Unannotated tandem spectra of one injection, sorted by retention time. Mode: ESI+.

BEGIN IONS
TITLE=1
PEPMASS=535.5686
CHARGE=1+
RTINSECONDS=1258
373.305 3
481.386 100
481.539 4
482.385 25
499.374 39
500.413 14
517.366 21
518.411 7
END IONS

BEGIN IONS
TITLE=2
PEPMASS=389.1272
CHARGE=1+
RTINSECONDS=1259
231.102 12
253.069 13
254.961 12
270.169 16
317.208 19
321.259 13
331.182 55
335.209 81
336.211 16
352.218 23
353.240 27
354.169 36
370.260 100
371.176 50
END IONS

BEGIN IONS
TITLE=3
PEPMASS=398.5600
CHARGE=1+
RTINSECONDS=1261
217.059 60
228.047 20
261.021 100
276.086 28
286.117 21
316.242 15
325.042 15
338.211 20
339.239 18
366.201 16
380.181 66
381.231 20
384.094 15
388.680 18
END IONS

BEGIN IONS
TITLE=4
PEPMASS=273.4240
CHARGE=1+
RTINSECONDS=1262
229.023 100
230.887 7
231.117 69
242.959 20
245.085 47
255.116 93
261.114 33
264.054 79
END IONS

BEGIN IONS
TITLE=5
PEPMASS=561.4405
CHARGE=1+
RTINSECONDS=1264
247.081 22
361.122 26
411.205 27
431.108 36
448.214 22
485.170 27
502.206 25
503.424 26
525.315 46
525.742 22
529.223 23
543.247 100
544.085 40
544.336 42
END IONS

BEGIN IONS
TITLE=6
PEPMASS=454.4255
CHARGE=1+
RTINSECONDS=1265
276.068 29
349.212 26
368.132 25
394.123 27
395.109 29
397.211 24
410.121 34
419.248 39
422.128 23
423.028 23
431.680 27
436.179 69
436.356 25
437.230 100
END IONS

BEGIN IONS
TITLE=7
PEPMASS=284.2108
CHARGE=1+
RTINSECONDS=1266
213.117 28
222.929 25
236.950 27
237.162 14
239.992 45
247.961 59
251.211 27
265.113 100
267.109 64
269.960 8
END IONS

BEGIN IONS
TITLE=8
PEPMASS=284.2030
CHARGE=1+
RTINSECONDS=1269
201.116 31
223.147 28
239.111 3
241.924 6
251.992 67
264.962 100
265.178 20
END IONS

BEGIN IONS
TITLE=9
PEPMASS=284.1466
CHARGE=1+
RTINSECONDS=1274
215.211 43
247.044 22
253.055 13
265.248 100
268.083 7
END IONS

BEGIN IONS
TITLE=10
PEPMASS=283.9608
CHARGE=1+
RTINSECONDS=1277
206.086 77
213.117 88
219.179 48
221.048 6
249.116 9
255.929 89
265.248 100
268.148 53
END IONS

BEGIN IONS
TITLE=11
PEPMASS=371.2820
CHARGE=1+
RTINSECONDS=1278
241.012 11
259.151 9
266.943 5
275.117 6
283.990 7
284.976 100
286.033 11
307.179 4
311.234 5
312.077 9
313.134 5
317.243 5
353.217 5
354.173 8
END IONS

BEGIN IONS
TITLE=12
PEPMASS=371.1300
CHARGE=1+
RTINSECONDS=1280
200.992 5
235.086 5
284.745 6
285.018 100
285.289 5
285.972 6
303.117 5
326.117 4
328.028 4
335.273 6
339.042 11
342.024 5
352.049 9
353.139 19
END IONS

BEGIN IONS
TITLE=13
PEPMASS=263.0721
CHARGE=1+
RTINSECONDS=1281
201.991 38
247.113 26
248.086 100
END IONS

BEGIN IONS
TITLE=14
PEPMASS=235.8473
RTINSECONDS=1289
221.148 100
END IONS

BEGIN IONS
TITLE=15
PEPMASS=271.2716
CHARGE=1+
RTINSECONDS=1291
211.073 11
228.023 6
253.107 12
257.017 100
257.162 7
259.054 5
END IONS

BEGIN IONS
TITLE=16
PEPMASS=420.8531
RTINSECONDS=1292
207.115 19
210.009 13
232.944 11
285.097 11
293.136 10
307.187 11
344.180 9
358.081 10
361.142 13
364.129 13
384.285 25
402.223 52
403.153 100
411.172 17
END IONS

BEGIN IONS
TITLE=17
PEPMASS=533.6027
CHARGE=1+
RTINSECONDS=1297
317.214 6
335.267 4
474.406 2
479.376 51
480.382 19
497.370 34
498.356 12
515.404 100
515.577 4
516.365 29
END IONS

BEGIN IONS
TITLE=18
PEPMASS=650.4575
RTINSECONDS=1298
241.992 27
421.351 23
457.379 29
475.310 35
495.495 30
517.097 23
522.256 37
561.560 27
582.609 39
590.393 24
614.443 45
618.205 24
632.262 100
632.422 53
END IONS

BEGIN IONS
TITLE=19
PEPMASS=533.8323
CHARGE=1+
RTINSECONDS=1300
317.209 3
335.231 3
479.382 33
480.385 21
497.388 27
498.378 14
515.368 100
515.579 2
516.365 20
END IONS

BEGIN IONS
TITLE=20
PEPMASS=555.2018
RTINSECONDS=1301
337.177 18
350.038 17
368.224 14
371.023 13
387.013 14
416.086 14
418.252 29
419.261 25
475.148 19
523.065 19
536.157 27
537.317 100
537.478 19
538.342 52
END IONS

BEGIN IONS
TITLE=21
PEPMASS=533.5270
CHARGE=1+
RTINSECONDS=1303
317.289 2
335.236 2
397.243 4
437.401 3
474.293 3
479.390 56
480.363 17
497.392 34
497.580 3
498.380 10
515.399 100
516.383 27
END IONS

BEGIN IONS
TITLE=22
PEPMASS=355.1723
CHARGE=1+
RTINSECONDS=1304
209.095 32
213.164 49
215.061 13
223.141 14
227.125 51
241.121 88
255.140 23
277.115 15
295.188 23
299.136 27
313.228 15
319.197 74
336.215 23
337.247 100
END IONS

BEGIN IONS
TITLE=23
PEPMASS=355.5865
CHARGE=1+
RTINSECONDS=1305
207.026 19
213.120 30
223.112 27
227.146 38
237.120 35
241.092 73
245.070 21
249.138 17
255.056 22
295.198 18
296.210 23
299.235 27
319.220 100
337.243 88
END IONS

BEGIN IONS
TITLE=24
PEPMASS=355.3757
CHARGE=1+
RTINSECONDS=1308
207.129 37
209.118 21
211.110 15
213.139 28
221.223 18
227.089 45
241.141 38
247.160 28
249.164 20
255.170 33
295.228 21
319.235 100
320.259 26
337.242 90
END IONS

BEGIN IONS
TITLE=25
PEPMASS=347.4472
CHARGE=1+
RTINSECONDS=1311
200.085 6
257.016 28
258.117 13
260.997 100
271.085 14
275.053 17
276.055 15
281.055 11
292.149 16
305.055 13
311.136 53
318.149 5
329.106 23
330.273 14
END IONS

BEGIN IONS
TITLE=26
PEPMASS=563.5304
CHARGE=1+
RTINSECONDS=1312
293.054 15
302.054 17
355.351 17
361.898 19
388.025 15
401.354 15
414.974 14
427.160 16
431.124 15
507.336 16
527.346 35
545.302 100
546.139 15
546.415 21
END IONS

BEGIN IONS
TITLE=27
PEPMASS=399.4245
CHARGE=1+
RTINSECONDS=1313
230.998 6
238.935 8
245.048 25
256.977 100
257.919 4
270.117 4
273.117 4
297.081 5
312.181 4
325.086 5
343.117 4
367.995 5
381.086 16
381.296 10
END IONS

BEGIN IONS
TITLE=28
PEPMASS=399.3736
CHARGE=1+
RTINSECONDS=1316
231.014 14
238.964 10
245.020 35
245.978 6
252.949 13
256.952 100
262.931 10
270.987 19
297.151 6
313.059 8
315.137 8
381.167 24
381.337 10
382.144 7
END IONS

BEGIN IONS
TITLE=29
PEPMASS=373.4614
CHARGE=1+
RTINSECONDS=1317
216.036 6
228.210 4
241.117 5
246.024 7
257.210 4
288.275 4
317.175 5
319.226 7
326.992 3
337.225 10
341.024 8
355.246 100
355.404 17
356.209 11
END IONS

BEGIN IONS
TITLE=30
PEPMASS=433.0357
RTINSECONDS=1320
263.123 16
276.048 22
285.102 20
287.020 94
370.019 17
371.254 23
374.132 21
388.113 15
397.133 42
397.307 19
400.181 23
405.151 47
414.229 100
415.210 67
END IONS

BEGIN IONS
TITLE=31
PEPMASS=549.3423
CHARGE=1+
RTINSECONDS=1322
335.226 5
453.296 5
475.359 2
495.356 40
495.549 2
496.374 7
513.416 29
514.404 9
521.366 2
530.284 4
531.378 100
531.535 6
532.365 23
END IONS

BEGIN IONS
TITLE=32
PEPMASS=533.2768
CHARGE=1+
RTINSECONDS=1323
365.079 3
390.194 2
420.301 12
438.364 17
448.177 5
456.350 15
474.345 100
474.502 5
479.374 8
497.357 42
498.436 4
514.284 3
515.353 22
516.348 3
END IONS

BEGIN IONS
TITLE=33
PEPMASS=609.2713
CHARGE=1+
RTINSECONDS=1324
227.055 50
419.118 32
430.371 32
441.680 50
490.274 40
514.255 49
527.680 34
554.340 58
567.103 41
573.305 95
574.308 43
590.369 36
591.270 100
592.388 55
END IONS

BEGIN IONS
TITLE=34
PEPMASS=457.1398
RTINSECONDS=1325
209.056 7
256.968 14
270.979 100
280.041 9
285.062 9
289.096 32
303.078 9
307.133 10
322.058 23
324.092 8
421.152 14
438.174 28
439.200 80
440.220 11
END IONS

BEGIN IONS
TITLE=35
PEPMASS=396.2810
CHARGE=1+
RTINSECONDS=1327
217.086 20
272.210 20
283.126 33
293.180 18
321.242 21
335.252 35
351.118 19
354.148 21
364.046 86
365.331 24
367.148 23
378.168 100
378.348 25
386.680 29
END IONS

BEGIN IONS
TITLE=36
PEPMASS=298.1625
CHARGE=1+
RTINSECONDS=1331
209.023 9
214.086 17
223.117 9
238.015 12
251.117 13
252.078 100
253.037 23
265.211 33
279.160 13
280.010 31
END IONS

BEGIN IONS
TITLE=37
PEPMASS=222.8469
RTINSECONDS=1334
208.078 100
END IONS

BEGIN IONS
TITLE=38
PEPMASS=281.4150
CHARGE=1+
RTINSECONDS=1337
223.023 43
233.047 100
249.237 6
250.992 34
271.992 42
279.274 22
END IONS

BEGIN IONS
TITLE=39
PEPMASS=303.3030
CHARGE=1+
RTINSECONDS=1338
215.054 5
217.929 3
241.263 11
243.964 59
247.992 5
255.041 100
256.273 4
259.179 7
285.090 9
END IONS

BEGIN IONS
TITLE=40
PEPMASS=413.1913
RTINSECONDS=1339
233.161 41
273.086 27
277.132 33
299.023 32
301.080 60
314.061 29
321.058 48
358.242 29
369.157 100
385.158 29
394.252 44
395.158 66
396.168 33
403.742 28
END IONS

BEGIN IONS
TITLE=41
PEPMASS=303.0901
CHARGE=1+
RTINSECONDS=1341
201.055 7
206.085 5
207.897 3
225.117 5
227.086 7
232.054 9
244.002 50
255.008 100
255.156 4
258.117 4
260.093 12
270.056 6
284.097 14
285.153 3
END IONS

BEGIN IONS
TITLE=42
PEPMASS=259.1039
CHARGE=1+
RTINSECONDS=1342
239.898 50
246.048 5
248.117 48
248.961 20
249.274 100
END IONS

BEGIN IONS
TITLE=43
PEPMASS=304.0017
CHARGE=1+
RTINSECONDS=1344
228.008 13
243.998 63
244.147 4
255.028 100
255.237 17
255.998 10
256.192 4
286.065 43
288.054 4
292.961 4
END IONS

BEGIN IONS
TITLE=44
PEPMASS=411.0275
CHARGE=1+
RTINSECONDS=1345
250.086 31
259.087 28
278.936 96
293.125 33
320.148 28
326.117 62
337.110 39
349.191 28
366.961 26
378.190 28
380.032 65
392.219 100
393.213 95
401.279 31
END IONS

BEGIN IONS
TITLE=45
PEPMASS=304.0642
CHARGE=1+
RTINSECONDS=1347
202.055 5
218.023 4
224.961 4
229.085 5
229.773 8
243.975 62
244.121 13
255.011 100
255.175 5
256.013 7
260.160 19
272.070 13
274.992 6
286.122 36
END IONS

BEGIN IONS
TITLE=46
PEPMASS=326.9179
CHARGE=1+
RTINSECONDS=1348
202.930 39
227.023 35
242.929 49
253.117 36
259.086 31
281.117 55
282.179 26
284.023 53
290.273 61
295.211 43
299.148 31
308.005 100
308.225 61
314.992 29
END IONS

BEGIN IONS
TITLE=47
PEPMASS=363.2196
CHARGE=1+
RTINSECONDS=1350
234.957 18
249.013 30
263.013 100
END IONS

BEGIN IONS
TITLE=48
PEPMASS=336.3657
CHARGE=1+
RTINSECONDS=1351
211.077 30
212.078 96
213.092 5
227.087 11
228.150 4
241.148 5
254.135 91
255.088 16
293.140 100
293.340 3
294.173 64
317.023 3
317.898 3
318.170 3
END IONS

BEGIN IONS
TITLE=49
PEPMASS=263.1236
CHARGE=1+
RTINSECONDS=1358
244.083 100
END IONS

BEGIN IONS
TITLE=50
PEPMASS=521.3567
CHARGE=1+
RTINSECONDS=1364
337.268 3
385.183 3
442.367 6
467.348 100
468.364 16
485.371 48
486.369 5
503.387 27
504.372 5
END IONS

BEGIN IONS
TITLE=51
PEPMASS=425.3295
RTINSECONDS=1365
229.894 31
233.148 19
249.085 24
270.180 30
305.123 24
310.305 16
313.146 88
340.184 32
354.336 18
365.148 100
393.163 28
407.257 89
408.160 24
411.130 61
END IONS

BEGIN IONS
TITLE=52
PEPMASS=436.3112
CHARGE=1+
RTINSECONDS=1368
217.062 4
237.095 16
283.063 6
286.062 6
307.157 13
349.898 4
380.229 4
382.148 3
388.192 10
406.236 21
406.463 4
407.230 7
418.215 100
419.230 20
END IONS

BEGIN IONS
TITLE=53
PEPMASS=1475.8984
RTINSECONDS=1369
1056.650 43
1144.229 5
1410.617 100
1411.612 6
1438.552 14
END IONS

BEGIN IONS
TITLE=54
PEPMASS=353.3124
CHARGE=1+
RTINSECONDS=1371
217.179 17
225.836 58
235.117 20
293.960 27
297.961 26
303.085 31
317.337 52
320.992 26
321.239 66
321.992 28
326.180 33
329.281 100
335.169 92
339.148 46
END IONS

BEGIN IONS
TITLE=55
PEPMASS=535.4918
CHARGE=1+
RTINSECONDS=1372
481.383 35
482.398 14
499.400 100
499.592 3
500.366 38
500.550 3
517.382 80
518.401 20
END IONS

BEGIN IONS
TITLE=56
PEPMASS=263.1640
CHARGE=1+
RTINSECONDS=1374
212.024 66
230.108 100
243.929 86
END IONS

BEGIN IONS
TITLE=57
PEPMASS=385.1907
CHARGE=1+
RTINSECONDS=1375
203.016 12
204.062 2
205.017 4
241.037 2
266.980 6
285.012 100
286.044 11
END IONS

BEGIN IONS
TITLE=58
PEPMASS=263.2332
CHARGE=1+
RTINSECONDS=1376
244.012 100
244.250 3
END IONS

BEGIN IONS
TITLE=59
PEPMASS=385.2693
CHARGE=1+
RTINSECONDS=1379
202.999 19
220.954 3
259.024 3
266.929 4
267.144 3
269.117 4
272.149 2
285.016 100
286.032 11
302.211 3
357.872 2
366.117 2
366.937 2
367.143 5
END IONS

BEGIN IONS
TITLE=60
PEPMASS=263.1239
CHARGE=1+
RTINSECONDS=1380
229.867 100
END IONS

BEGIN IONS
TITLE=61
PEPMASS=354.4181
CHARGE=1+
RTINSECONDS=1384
200.902 3
211.211 3
213.131 3
223.004 3
227.148 2
238.180 4
241.134 3
242.898 2
304.023 3
309.196 6
319.214 31
335.679 4
337.207 100
338.250 12
END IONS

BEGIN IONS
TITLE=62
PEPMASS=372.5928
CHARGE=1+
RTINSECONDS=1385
223.148 3
228.109 2
237.100 2
312.235 2
319.228 17
320.212 8
329.059 2
336.268 4
337.211 64
337.415 3
338.233 12
354.250 100
354.376 5
355.257 18
END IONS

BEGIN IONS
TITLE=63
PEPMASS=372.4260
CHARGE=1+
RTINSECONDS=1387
319.194 14
337.229 37
338.242 6
354.242 100
355.243 10
END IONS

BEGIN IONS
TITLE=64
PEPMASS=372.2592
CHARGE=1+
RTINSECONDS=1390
241.073 3
249.117 2
259.120 3
277.149 2
293.242 3
302.055 2
319.245 35
337.257 94
342.086 4
354.234 100
354.382 7
355.246 4
370.055 3
END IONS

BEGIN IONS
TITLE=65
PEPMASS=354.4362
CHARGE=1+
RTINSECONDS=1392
226.991 11
251.054 5
281.055 6
293.163 8
293.835 4
295.241 4
304.116 4
309.184 18
310.055 9
319.233 28
331.304 4
336.090 6
337.231 100
338.173 16
END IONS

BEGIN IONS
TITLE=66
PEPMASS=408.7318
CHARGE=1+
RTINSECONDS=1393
241.037 3
312.148 2
319.282 8
337.235 25
338.173 5
338.362 3
352.103 3
354.266 100
355.232 16
372.267 78
373.288 10
390.250 27
390.379 4
391.267 8
END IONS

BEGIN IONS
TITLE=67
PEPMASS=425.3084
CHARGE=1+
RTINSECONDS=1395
202.961 9
222.836 8
233.148 100
251.168 48
308.153 20
309.184 19
352.067 9
362.305 9
367.187 39
367.360 14
389.137 15
393.079 11
397.774 12
407.224 45
END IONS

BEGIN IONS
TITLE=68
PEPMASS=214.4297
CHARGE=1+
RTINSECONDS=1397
213.930 100
END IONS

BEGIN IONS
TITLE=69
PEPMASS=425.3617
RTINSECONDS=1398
233.104 100
241.117 10
251.134 61
291.128 20
309.190 53
352.177 14
365.149 22
366.021 17
367.170 32
383.163 13
393.070 13
407.135 35
408.188 11
415.133 12
END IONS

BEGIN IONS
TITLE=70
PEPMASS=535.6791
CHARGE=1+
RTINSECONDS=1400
337.274 4
481.388 34
482.443 16
499.391 74
499.594 3
500.383 25
517.379 100
517.589 5
518.404 25
END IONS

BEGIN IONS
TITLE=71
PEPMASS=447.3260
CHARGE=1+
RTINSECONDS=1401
273.122 17
309.068 18
331.174 27
364.190 11
371.145 16
388.167 13
389.233 100
390.214 16
411.209 11
412.211 12
428.230 20
429.142 57
430.214 13
439.540 15
END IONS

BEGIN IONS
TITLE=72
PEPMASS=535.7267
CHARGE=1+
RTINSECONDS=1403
240.985 2
337.262 5
481.395 50
482.379 22
499.400 84
500.390 41
500.573 2
517.415 100
518.379 27
END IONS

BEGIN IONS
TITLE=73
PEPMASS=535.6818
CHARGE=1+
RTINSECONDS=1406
337.261 6
481.396 47
482.388 21
499.387 100
499.569 9
500.411 27
517.413 85
518.385 34
END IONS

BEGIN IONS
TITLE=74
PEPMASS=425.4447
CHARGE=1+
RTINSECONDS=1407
233.118 100
251.105 64
291.081 9
309.121 20
335.148 7
351.041 12
355.305 8
367.269 47
379.086 8
393.080 9
395.959 7
407.199 27
408.048 25
408.316 9
END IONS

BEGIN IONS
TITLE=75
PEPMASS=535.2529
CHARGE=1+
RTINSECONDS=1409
319.224 3
336.205 2
337.278 8
480.383 26
481.382 89
481.558 5
482.356 8
498.385 12
499.403 100
500.391 5
516.412 4
517.354 85
517.524 7
518.407 4
END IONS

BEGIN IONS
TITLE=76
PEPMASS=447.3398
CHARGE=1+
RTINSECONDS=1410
266.095 12
273.142 36
298.055 13
309.069 17
313.186 12
319.055 11
331.186 27
369.168 12
389.167 100
390.140 27
410.236 19
411.307 12
428.217 14
429.225 80
END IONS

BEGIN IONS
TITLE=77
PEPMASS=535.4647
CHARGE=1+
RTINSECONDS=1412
337.241 4
480.415 5
481.392 100
481.571 6
482.387 28
499.378 61
499.554 4
500.369 15
517.415 25
518.405 6
END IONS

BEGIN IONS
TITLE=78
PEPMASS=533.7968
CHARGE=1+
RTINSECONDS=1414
317.196 4
335.229 14
336.296 7
421.300 2
438.255 2
479.357 100
480.370 36
480.553 4
497.365 46
497.546 3
498.402 16
515.376 23
516.397 3
END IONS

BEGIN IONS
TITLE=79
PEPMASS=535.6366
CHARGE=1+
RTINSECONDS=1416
337.235 3
481.376 100
482.357 33
482.530 2
499.384 57
499.533 3
500.364 18
517.428 27
518.418 5
END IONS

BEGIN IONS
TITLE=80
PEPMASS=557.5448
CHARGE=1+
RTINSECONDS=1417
356.243 2
539.388 100
539.591 3
540.374 25
549.305 2
554.376 3
555.355 10
END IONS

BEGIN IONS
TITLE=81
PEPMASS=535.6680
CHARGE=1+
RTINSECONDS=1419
337.237 4
481.379 100
482.391 29
499.396 42
500.399 16
517.390 31
518.398 6
END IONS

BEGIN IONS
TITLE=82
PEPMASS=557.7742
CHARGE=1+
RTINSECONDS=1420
258.086 2
281.179 2
361.273 3
380.086 2
387.117 3
413.324 5
439.086 6
478.274 3
500.320 3
521.461 6
522.036 4
539.367 100
540.387 50
END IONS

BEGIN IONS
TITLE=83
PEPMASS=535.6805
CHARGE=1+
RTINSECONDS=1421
337.242 3
481.386 100
482.388 36
499.398 69
500.355 19
517.387 27
517.620 2
518.380 8
END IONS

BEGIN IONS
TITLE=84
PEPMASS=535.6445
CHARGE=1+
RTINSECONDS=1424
481.406 100
482.392 29
499.390 60
500.374 19
517.371 27
518.378 8
END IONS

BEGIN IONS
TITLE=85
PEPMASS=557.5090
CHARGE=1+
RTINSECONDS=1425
225.836 5
231.992 6
262.086 9
357.179 9
362.148 13
407.182 8
422.336 5
451.086 8
509.117 5
511.244 5
520.234 7
539.427 100
540.380 68
548.023 5
END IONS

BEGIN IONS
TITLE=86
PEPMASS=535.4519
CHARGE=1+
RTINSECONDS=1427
481.429 100
482.352 24
499.377 53
500.374 9
517.391 24
518.394 4
END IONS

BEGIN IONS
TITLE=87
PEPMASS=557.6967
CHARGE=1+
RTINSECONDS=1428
293.040 4
317.898 5
355.211 4
398.378 9
440.181 4
465.024 6
473.221 4
499.247 6
522.102 4
539.350 100
540.300 38
540.445 5
541.376 7
550.148 4
END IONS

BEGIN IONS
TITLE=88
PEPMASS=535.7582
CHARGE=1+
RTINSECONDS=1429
337.271 2
481.386 100
481.542 5
482.363 44
499.404 67
500.391 22
503.117 2
517.388 32
518.378 8
END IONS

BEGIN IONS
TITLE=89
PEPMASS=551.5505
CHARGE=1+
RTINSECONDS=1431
337.156 2
455.364 5
497.371 100
497.580 6
498.378 38
515.396 70
516.353 14
533.379 37
534.377 6
END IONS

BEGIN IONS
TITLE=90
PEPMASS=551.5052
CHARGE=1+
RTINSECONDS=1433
455.372 4
497.386 100
498.369 37
515.370 63
515.586 3
516.364 17
533.390 35
534.375 5
END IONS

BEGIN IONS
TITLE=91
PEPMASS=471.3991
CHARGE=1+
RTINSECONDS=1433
237.148 19
238.242 3
256.964 100
258.027 8
284.994 9
317.185 5
382.102 3
435.175 4
453.221 17
454.233 8
END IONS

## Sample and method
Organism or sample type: Salinispora
Acquired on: amaZon X
Preparation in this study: Crude extracts of Salinispora cultures analysed by LC-MS/MS in positive mode on an amaZon X ion-trap instrument.
Study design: Crude extracts of Salinispora isolates recovered from Brazil were profiled by LC-MS/MS to explore their secondary metabolites. The runs are one extract per isolate, with no treatment comparison.
Sample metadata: material: crude extract of culture; method: positive mode, amaZon X ion trap
Project: Salinispora species from Brazil
Keywords: Salinispora, saliniketal
Accession: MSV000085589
